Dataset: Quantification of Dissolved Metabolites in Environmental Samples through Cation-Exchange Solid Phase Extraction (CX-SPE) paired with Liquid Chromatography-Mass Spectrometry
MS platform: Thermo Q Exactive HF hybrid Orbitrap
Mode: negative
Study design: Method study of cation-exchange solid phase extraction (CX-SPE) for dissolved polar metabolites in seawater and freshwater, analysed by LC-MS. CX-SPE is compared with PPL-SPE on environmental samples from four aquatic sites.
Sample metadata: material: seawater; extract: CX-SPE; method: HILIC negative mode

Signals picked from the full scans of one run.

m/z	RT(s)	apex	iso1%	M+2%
224.906	910	2.7e5	-	-
232.924	910	1.1e5	-	-
208.934	910	1.1e5	-	-
195.051	910	4.2e4	-	-
107.986	911	8.5e4	-	-
235.953	911	4.9e4	-	-
171.983	911	4.3e4	-	-
208.987	912	2.5e5	-	-
77.968	912	1.1e5	-	-
174.954	912	1.0e5	-	-
61.027	912	6.2e4	-	-
139.965	912	5.8e4	-	-
210.932	912	5.3e4	-	-
61.017	913	5.0e4	-	-
114.935	914	8.9e4	-	-
154.965	916	5.8e4	-	-
188.331	916	4.8e4	-	-
173.957	917	1.3e5	-	-
114.935	919	8.9e4	-	-
121.491	919	6.7e4	-	-
197.986	919	4.8e4	-	-
175.965	919	4.4e4	-	-
125.899	920	6.2e4	-	-
212.019	920	6.0e4	-	-
243.992	921	3.4e5	9	-
131.975	921	6.1e4	-	-
265.974	921	4.4e4	-	-
170.996	922	6.7e4	-	-
135.030	922	6.4e4	-	-
264.899	923	1.8e5	-	-
132.867	924	5.0e4	-	-
112.486	926	8.5e4	-	-
94.992	926	4.8e4	-	-
99.988	927	6.0e4	-	-
155.946	927	5.7e4	-	-
94.029	928	9.6e4	-	-
108.056	928	9.3e4	-	-
158.046	928	7.9e4	-	-
242.105	928	4.5e4	-	-
66.009	929	3.0e5	-	-
